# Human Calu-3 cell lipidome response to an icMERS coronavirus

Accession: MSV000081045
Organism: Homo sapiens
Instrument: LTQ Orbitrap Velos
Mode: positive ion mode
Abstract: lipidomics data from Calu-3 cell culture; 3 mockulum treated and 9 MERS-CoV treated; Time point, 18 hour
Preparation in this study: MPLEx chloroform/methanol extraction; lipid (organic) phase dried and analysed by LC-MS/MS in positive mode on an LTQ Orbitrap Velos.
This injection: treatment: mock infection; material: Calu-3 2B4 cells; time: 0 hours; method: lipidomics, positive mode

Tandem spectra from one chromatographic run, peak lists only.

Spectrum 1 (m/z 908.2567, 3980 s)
147.0656 21
149.0448 69
184.0732 42
207.0328 18
221.0842 91
222.0852 22
223.0811 17
225.0428 47
239.0951 23
266.9988 19
281.0511 66
282.0517 20
283.0482 18
285.0097 28
299.0617 43
341.0174 85
342.0180 37
343.0157 43
355.0701 100
356.0703 47
357.0677 45
359.0285 60
360.0297 27
361.0255 26
415.0362 16
429.0880 24
430.0905 16
431.0868 20

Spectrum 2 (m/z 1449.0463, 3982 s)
573.6766 38
574.6956 15
575.6115 23
576.5763 11
599.7031 12
601.6362 27
602.7056 12
827.6096 13
828.6394 9
845.5839 28
846.6337 16
847.5758 53
848.6704 25
849.5715 46
850.5519 18
853.6772 37
854.6067 17
855.6879 34
856.6945 13
871.5917 68
872.5726 28
873.6320 100
874.5621 51
875.5623 46
876.6124 27
881.5983 19
899.6614 49
900.6796 20

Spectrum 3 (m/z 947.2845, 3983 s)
264.2787 12
501.7032 9
524.7183 10
550.7120 8
583.7827 7
604.9316 10
617.5084 7
666.5814 8
691.7776 7
750.0297 7
786.5750 10
792.8557 9
841.9209 8
862.1129 9
862.8239 8
865.8814 33
866.8448 15
872.1151 8
879.0834 7
887.9094 19
888.7575 14
889.8529 34
902.2309 14
912.3066 10
913.0048 28
929.9029 100
931.0079 53
931.9047 21

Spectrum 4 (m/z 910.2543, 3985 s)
147.0655 25
149.0447 73
184.0734 33
221.0842 100
222.0848 41
223.0806 45
225.0428 48
239.0953 33
281.0508 53
282.0518 29
283.0487 49
285.0102 29
287.0077 25
299.0613 38
300.0606 22
301.0578 25
341.0168 68
342.0179 55
343.0156 66
344.0155 29
355.0698 75
356.0702 54
357.0674 99
358.0672 34
359.0298 38
360.0297 26
361.0269 47
431.0844 34

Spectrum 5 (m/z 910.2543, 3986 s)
267.0696 6
281.0681 11
283.0501 16
341.0673 19
342.0565 14
343.0004 27
344.0944 11
345.0584 8
355.0442 23
356.1288 22
357.0681 53
358.1698 19
359.0897 19
361.0393 7
429.1749 35
430.1415 50
431.1064 100
432.0882 50
433.1469 38
505.2775 7
618.5812 9
824.8257 9
825.7383 8
850.7690 6
858.9553 10
874.6066 8
892.0168 12
892.9686 20

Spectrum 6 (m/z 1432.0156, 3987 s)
498.3248 21
552.4525 15
681.6909 22
766.5989 16
773.5340 20
839.1899 38
852.6180 15
853.6779 32
855.5789 19
857.5353 14
878.5283 23
885.6803 15
897.6472 15
906.8190 13
908.3345 18
911.0160 15
914.8127 23
994.2386 14
1159.9746 22
1198.1360 33
1264.1036 15
1302.0845 15
1343.1423 21
1373.1809 20
1396.0752 22
1413.3055 23
1414.2689 100
1417.0928 16

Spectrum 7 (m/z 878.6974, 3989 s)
183.9376 100
274.9751 4
553.5196 2
566.5554 2
577.7169 2
579.6104 4
592.5235 3
602.0274 2
602.8049 2
603.5698 5
604.5897 42
605.5988 3
673.7969 1
679.6967 1
694.7980 2
695.7794 3
737.7104 6
796.5871 1
817.7698 3
818.6744 35
819.7648 33
820.7402 2
835.7707 6
859.9832 3
860.9682 5
861.8282 1

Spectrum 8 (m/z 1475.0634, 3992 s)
575.6448 26
576.5975 19
578.5554 8
599.4781 9
602.7278 13
603.6451 11
604.7184 18
745.6667 9
849.6980 8
853.6217 48
854.5944 58
855.6167 8
856.6085 8
871.6133 85
872.5555 87
873.5276 35
874.5240 29
875.7354 14
876.7021 9
879.5646 17
881.5933 70
882.5691 53
897.7665 14
898.6262 28
899.6151 100
900.6185 99
1192.9518 10
1457.4688 6

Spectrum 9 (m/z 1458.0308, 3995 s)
575.7357 58
576.5594 71
577.7178 32
578.7863 51
580.7288 29
602.6653 32
603.8021 90
604.7462 90
605.8297 46
849.3910 34
851.7485 68
852.7354 77
853.7026 60
854.7694 79
855.6565 61
857.7106 40
875.7787 52
878.6566 60
879.6144 74
880.6947 26
881.7637 57
882.6450 29
897.8363 61
1380.2325 23
1382.9734 42
1420.1288 25
1425.4780 29
1439.6146 100

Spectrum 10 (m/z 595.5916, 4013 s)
141.0565 9
142.0802 10
156.1342 7
170.1555 11
183.1896 12
184.1712 7
197.1367 15
198.2329 8
211.1996 7
212.2360 12
224.2137 7
225.2307 12
239.2929 9
267.2370 12
268.3381 12
282.3405 21
283.2880 9
296.2856 22
310.3525 8
320.3341 12
323.3448 11
534.7858 9
549.6310 10
559.6868 8
560.7250 9
576.6938 36
577.5810 100
578.6534 30

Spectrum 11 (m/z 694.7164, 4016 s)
183.1587 4
184.1272 7
195.0614 5
309.3105 4
311.0759 5
313.2570 4
314.3513 5
338.3395 5
339.3921 6
352.9099 6
395.4821 5
410.4576 6
502.5675 7
565.7555 5
612.8441 5
620.8208 5
625.4996 6
631.7635 18
634.5286 5
636.7509 93
648.8846 4
655.7372 4
658.8197 7
659.8076 10
676.1072 22
676.8546 100
677.8250 21
686.1218 8

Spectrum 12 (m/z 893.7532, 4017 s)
125.0003 2
146.9818 11
184.0733 100
185.0763 9
238.1992 2
350.8545 2
359.9128 2
364.2328 2
383.1837 2
384.2197 2
387.0899 2
430.7191 2
448.9865 2
524.5751 14
688.6324 3
697.7886 2
710.6066 5

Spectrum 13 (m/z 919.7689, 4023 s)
549.6196 11
550.7595 29
578.7975 4
619.6727 9
620.6572 10
637.6610 8
639.3345 8
640.3677 5
647.5397 14
648.7426 8
663.6289 8
735.8503 14
736.9125 12
795.9302 6
826.9135 5
831.8486 12
832.7790 18
837.8743 19
843.8260 5
859.7006 100
860.7524 45
861.8309 7
863.7587 7
873.9745 5
883.9879 10
901.1466 28
901.9761 29
902.9208 11

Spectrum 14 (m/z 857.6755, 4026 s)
124.9997 3
184.0732 100
185.0768 12
281.1723 7
575.4272 4
577.5182 1
599.5002 1
601.4439 4
857.6826 33

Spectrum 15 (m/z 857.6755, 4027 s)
184.0164 100
184.9816 13
185.9910 1
281.1626 23
573.5920 10
575.5295 28
577.6408 1
592.6581 2
593.6497 2
599.5988 23
600.5105 2
601.5231 45
602.5749 1
603.6550 5
604.5671 1
674.0435 1
716.8615 10
725.9720 1
733.8451 2
795.9894 1
797.2097 1
797.9800 6
799.0276 1
814.7470 1
821.6893 2
839.0002 4
840.0017 10
840.9338 1

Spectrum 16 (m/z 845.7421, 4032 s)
183.9731 100
184.9596 6
185.9512 2
575.6393 1
589.4899 2
590.9435 1
660.6257 8
703.6147 1
704.7408 24
785.5724 3
786.6239 5
810.8969 1
826.9530 3
827.8101 14

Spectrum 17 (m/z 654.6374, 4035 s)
255.1879 8
283.2338 4
299.2135 4
461.4625 4
480.4473 3
500.4656 4
509.5405 4
524.5644 9
538.6262 5
546.5763 3
565.8135 4
579.6555 5
590.6456 4
591.5987 4
594.2025 7
596.7304 8
598.0426 3
603.5742 5
608.7894 14
609.8779 6
618.6500 12
619.7986 41
623.3475 3
624.7877 4
631.7102 4
635.6265 4
636.7297 100
637.7028 81

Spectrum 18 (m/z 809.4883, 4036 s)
319.3410 1
340.0281 17
417.4871 49
433.8157 1
435.4628 100
684.8883 2
749.6681 2
790.0742 1
791.1340 2
792.3929 13

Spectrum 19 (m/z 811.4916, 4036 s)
183.9625 14
223.2479 4
249.1544 4
292.3171 3
333.3885 3
340.0577 15
341.0212 10
342.0792 18
417.4650 56
418.4491 49
419.4875 49
435.4467 100
436.4518 67
437.4589 86
627.6930 17
628.6897 4
630.7495 7
631.8110 5
669.8980 5
712.7568 5
723.7137 3
751.5674 72
752.6949 37
753.7336 4
767.6518 23
768.6873 7
793.1996 35
794.4338 26

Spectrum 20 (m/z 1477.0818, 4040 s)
577.5800 2
599.6420 6
600.6999 5
601.5891 36
602.6712 37
603.6785 7
604.8138 7
850.6791 4
853.6536 2
855.5530 6
856.6217 7
857.5811 2
858.5940 3
871.5477 2
872.6133 4
873.6434 22
874.7141 17
875.6216 89
876.6133 100
877.7451 6
878.5845 8
881.6052 4
882.6243 12
899.5745 15
900.6836 15
901.6538 6
902.5552 9
1195.1903 3

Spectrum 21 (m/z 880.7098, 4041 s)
183.9797 90
184.9317 2
283.1989 1
578.5774 2
579.5488 3
580.5352 3
581.6128 2
592.6261 2
594.6569 2
603.6960 3
604.6750 6
605.7024 11
606.6590 3
674.8413 2
675.9382 2
696.9007 3
697.8610 5
739.7464 12
795.8107 2
819.7889 8
820.7375 100
821.7314 77
822.6804 3
837.1567 2
837.8184 9
861.9302 3
862.9062 4
863.7865 3

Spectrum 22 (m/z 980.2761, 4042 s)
147.0655 32
149.0446 83
207.0329 24
221.0843 95
222.0849 26
225.0427 57
226.0435 8
239.0946 24
266.9992 17
281.0509 100
282.0510 39
285.0097 28
299.0615 71
300.0609 24
327.9643 10
341.0174 92
342.0187 43
344.9759 8
355.0693 83
356.0691 49
359.0284 54
360.0278 27
400.9868 14
401.9860 11
415.0363 38
416.0375 28
429.0890 18
430.0884 11

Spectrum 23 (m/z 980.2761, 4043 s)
147.0657 23
149.0448 76
167.0555 6
207.0325 18
209.0112 4
221.0844 96
223.0646 4
225.0429 51
239.0950 30
266.9991 17
281.0511 98
285.0097 28
295.1029 7
299.0617 63
324.9849 5
326.9653 13
341.0178 100
344.9765 16
355.0702 90
359.0284 71
400.9853 19
415.0372 44
418.9958 6
429.0886 25
460.9505 3
475.0046 9
489.0577 2
534.9651 2

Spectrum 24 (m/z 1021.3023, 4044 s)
496.7346 22
524.6315 16
525.7524 13
567.7977 26
585.6471 18
588.7029 11
611.6781 11
612.6669 28
613.6581 50
630.9200 13
651.4025 13
658.8126 22
659.7165 30
660.8508 19
878.9048 12
887.1796 12
892.0410 11
920.0920 19
924.1365 12
934.3724 13
940.1814 16
960.7131 34
962.9233 30
975.8536 16
979.5328 12
985.2099 22
1003.1373 100
1004.0621 59

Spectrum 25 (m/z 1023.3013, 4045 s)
328.9884 8
462.4645 10
486.8825 10
523.5743 11
542.6093 19
586.7614 9
618.0119 13
742.6238 10
774.8762 13
819.7957 10
821.1960 11
825.0215 14
834.5336 9
839.8865 14
878.0757 21
885.0497 8
892.8573 8
903.6653 12
907.1205 13
948.0084 20
962.8065 33
963.9623 15
982.1227 20
987.8056 8
990.7812 30
1005.0786 100
1005.9252 32
1007.0947 14

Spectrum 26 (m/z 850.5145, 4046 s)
95.0852 2
97.1008 4
109.1006 1
111.1170 2
120.9657 1
123.1161 1
124.9999 3
135.1167 1
137.1324 1
146.9816 39
184.0731 100
185.0772 4
186.0764 1
274.9699 4
279.2680 2
363.3610 2
576.5029 3
645.6171 21
666.6221 1
667.5988 15
685.8607 1
791.5915 54

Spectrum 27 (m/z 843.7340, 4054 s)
183.9557 100
184.9935 3
587.6011 1
658.3836 1
697.7425 4
702.8200 6
719.6959 13
766.8976 1
783.8374 2
784.7736 2
807.8238 1
825.7384 37

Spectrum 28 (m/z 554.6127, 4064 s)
296.7208 28
297.6974 35
300.6708 3
301.7123 3
536.0035 100

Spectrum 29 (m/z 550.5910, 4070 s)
239.2385 2
267.3176 3
270.3078 5
282.3279 3
284.2534 24
294.2632 24
296.2973 27
297.3287 3
298.3188 22
299.2825 4
300.3222 45
301.3626 6
338.9860 3
350.3844 8
368.9335 2
439.4385 2
479.6563 3
490.5076 3
492.5154 5
493.5095 3
494.7922 4
495.4465 9
506.5389 5
508.5010 3
514.5939 2
532.6592 100
533.6182 47
541.5093 3

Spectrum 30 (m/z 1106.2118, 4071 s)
296.3314 6
297.3348 4
534.5983 1
535.6009 2
552.6087 60
553.6115 100
554.6145 43
555.6160 4

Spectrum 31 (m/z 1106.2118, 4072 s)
534.9183 1
535.9537 1
553.0136 98
553.7038 100
554.5087 29

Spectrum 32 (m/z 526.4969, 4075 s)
507.6373 100

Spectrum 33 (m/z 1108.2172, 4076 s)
296.3312 4
297.3346 5
298.3379 3
535.6006 1
536.6039 2
537.6064 1
552.6083 20
553.6113 73
554.6143 100
555.6167 58
556.6198 13

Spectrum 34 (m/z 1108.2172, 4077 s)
552.7305 28
553.7405 91
554.7037 100
555.6811 44
556.6755 6

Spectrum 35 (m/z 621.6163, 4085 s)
113.0048 15
127.0061 13
141.0339 27
155.0254 34
169.0801 35
179.0995 8
183.1033 38
193.1406 7
197.1623 33
211.1436 33
225.1073 38
239.1661 54
253.1749 21
257.1382 12
267.2250 11
281.2854 12
291.3009 7
297.2679 61
309.2855 63
325.3361 6
347.3494 88
353.2148 7
365.3160 100
592.6892 23
593.7160 22
602.7708 12
603.6245 34
604.7468 10

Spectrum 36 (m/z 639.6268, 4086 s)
145.0191 3
155.1058 5
173.0470 20
179.1448 3
201.0766 64
202.1762 3
203.1341 3
219.0537 6
295.1691 3
298.2856 4
299.3436 4
313.2315 19
339.6712 5
354.6826 6
371.1985 3
383.3162 3
527.4971 3
544.6837 3
579.4815 4
589.6783 4
591.7353 3
595.5903 3
598.6868 3
610.0842 4
617.0034 3
621.6626 100
622.5735 7
630.1247 4

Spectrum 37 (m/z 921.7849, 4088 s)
95.0854 1
146.9817 8
184.0733 24
185.0771 2
247.2052 2
248.2091 1
296.3311 20
300.3239 2
370.4033 6
534.5973 5
535.5408 3
552.6076 100
706.0367 1
716.6594 2
770.8137 1
774.3007 1

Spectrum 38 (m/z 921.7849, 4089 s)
521.4838 2
522.5468 2
535.6530 3
551.7172 8
552.7028 100
553.7087 1
637.5974 2
639.3753 3
647.5597 20
648.6310 12
665.8047 3
682.7276 1
737.7919 6
738.8362 7
833.8684 2
836.8468 3
839.8806 2
861.7114 34
862.8027 24
863.8063 2
878.7607 1
902.9807 3
904.0417 7
912.4429 1

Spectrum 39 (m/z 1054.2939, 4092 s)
147.0655 24
149.0446 72
207.0324 18
221.0842 100
222.0847 22
225.0429 51
226.0428 7
239.0942 23
266.9983 27
281.0510 94
282.0515 29
285.0094 37
286.0089 11
299.0617 51
300.0618 25
326.9654 14
341.0176 58
342.0175 27
344.9768 15
355.0697 92
356.0705 42
359.0280 37
360.0287 23
400.9836 19
401.9855 11
415.0367 25
416.0376 14
429.0885 11

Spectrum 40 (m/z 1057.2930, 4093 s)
147.0654 30
149.0447 100
207.0319 23
221.0842 82
222.0844 27
223.0801 16
225.0428 48
226.0415 15
239.0940 21
266.9980 29
267.9982 14
281.0511 75
282.0505 39
283.0482 32
285.0094 38
287.0065 14
299.0609 39
300.0621 26
301.0586 16
327.9646 15
341.0173 37
342.0172 31
343.0169 23
355.0696 28
356.0706 21
357.0652 17
359.0291 26
360.0272 19

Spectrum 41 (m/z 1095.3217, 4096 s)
469.3889 13
490.4797 49
491.3029 21
504.5344 13
513.5557 14
633.7013 20
647.7653 12
712.6820 15
773.7714 15
785.7154 11
824.2675 10
841.7703 10
990.2449 13
992.9684 10
994.1927 12
1011.7022 12
1017.0145 14
1022.1286 17
1034.3038 11
1035.2441 10
1036.0352 39
1037.8243 10
1052.0125 12
1053.2609 12
1053.8759 10
1061.2146 12
1078.2402 100
1079.1398 45

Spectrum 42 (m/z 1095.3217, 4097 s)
388.2966 11
459.4865 12
490.4352 75
491.4193 27
518.4413 19
676.9051 9
730.5444 12
772.6895 59
773.6945 16
784.7877 15
800.6988 9
828.7233 12
866.8055 11
879.1917 16
909.1306 10
963.6241 12
1007.2112 20
1032.8906 15
1033.9099 13
1034.6144 19
1035.4545 14
1036.1558 40
1037.0024 21
1053.8820 10
1059.2585 15
1077.1965 76
1078.1151 100
1086.4171 20

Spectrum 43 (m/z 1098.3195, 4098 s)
390.2070 18
464.4800 13
492.3892 9
546.7318 12
552.9642 9
617.7429 9
634.5911 23
635.6171 9
712.8659 14
831.3676 10
868.4039 11
909.9603 9
958.3058 9
979.1041 9
1010.1700 16
1036.1331 11
1037.1196 16
1037.9900 72
1039.4802 30
1040.2395 18
1050.1077 11
1051.0298 9
1054.5485 11
1061.4451 9
1062.1899 35
1062.9844 19
1080.0408 100
1081.0435 47

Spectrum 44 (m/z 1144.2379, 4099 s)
530.5444 12
541.6113 9
552.8184 64
566.5972 10
592.7676 100
834.0457 11
839.8780 7
858.9465 7
865.8351 12
879.8136 7
892.7152 12
896.1183 15
919.8225 8
961.7828 6
966.3118 6
1009.2894 8
1028.0033 9
1042.5114 7
1056.0210 6
1060.3810 10
1062.2030 7
1084.2281 15
1084.9790 16
1089.2297 9
1102.1888 9
1108.1051 20
1109.0741 8
1126.1802 51

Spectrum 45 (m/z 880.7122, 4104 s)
184.0164 38
283.3131 1
551.6406 1
553.4714 1
579.6392 6
581.5837 2
605.6730 14
607.6933 1
674.8550 2
675.7802 1
696.7852 3
697.8384 3
739.7905 2
819.7532 6
820.7667 100
821.7454 56
837.7892 4
862.1161 2
863.0492 4
863.9172 3

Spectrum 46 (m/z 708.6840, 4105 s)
95.0853 4
97.1010 3
128.0576 3
184.0732 50
185.0769 12
186.0771 7
249.9271 2
260.0726 2
312.3244 4
322.3462 7
340.3577 25
368.3887 12
368.4567 2
376.1644 3
396.4223 3
401.4472 2
459.9805 2
551.3244 5
552.6069 10
630.5943 2
658.7582 2
672.7069 4
690.7116 100

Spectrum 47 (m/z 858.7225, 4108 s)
184.0061 100
184.9883 21
186.0162 8
474.4513 2
593.6075 2
594.6398 2
601.7477 2
602.5294 3
603.6064 2
659.7330 2
673.7659 2
675.6740 1
689.8307 1
717.7675 86
771.6623 2
773.8919 1
798.6727 3
799.7109 6
800.7913 2
814.9375 1
815.7751 2
840.0861 4
840.9525 8
841.8389 4

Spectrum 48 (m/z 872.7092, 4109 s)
184.0104 100
321.2753 4
351.3130 2
504.4753 3
543.5611 9
544.5485 3
573.5533 3
577.7205 2
589.7255 2
590.6210 3
599.6385 4
608.5587 3
615.6042 17
616.5710 10
617.6076 5
618.6807 3
643.5839 5
644.5558 5
645.5508 5
646.5907 2
687.7120 17
731.7921 4
771.7481 2
812.9269 4
813.7733 8
853.9194 7
854.9485 12
855.9218 3

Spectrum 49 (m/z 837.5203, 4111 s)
263.3185 2
305.2643 2
319.3620 1
333.3705 2
340.0239 18
445.5129 71
463.5016 100
652.7089 2
654.7769 2
712.9839 1
777.8101 6
778.7365 28
780.7928 2
781.7712 2
793.8066 3
818.2922 2
819.5203 6
820.4902 8

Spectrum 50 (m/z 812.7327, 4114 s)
95.0851 2
109.1008 2
110.0203 2
120.1397 1
120.9661 9
123.1168 2
124.9994 3
137.9432 1
146.9817 11
161.8543 1
179.0337 2
184.0732 100
185.0770 4
207.9980 39
265.2526 1
339.2892 7
362.7042 1
402.1671 1
446.9741 1
474.3723 2
510.8755 1
571.4418 1
605.5486 14
606.5558 1
607.6433 2
627.5319 6
628.5321 2
628.6000 2

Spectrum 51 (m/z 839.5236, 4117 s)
184.0868 3
340.1404 12
341.0847 5
342.0668 5
414.3613 3
445.4814 35
447.4991 29
463.4995 48
464.6549 21
465.5317 47
563.6519 6
564.6335 8
654.7474 6
656.8038 5
676.7968 2
754.5832 6
762.7421 7
774.8142 2
778.7196 5
779.7090 73
780.7162 100
791.8630 5
792.6792 13
795.7307 15
796.7422 10
821.1216 5
822.2656 31
823.0281 4
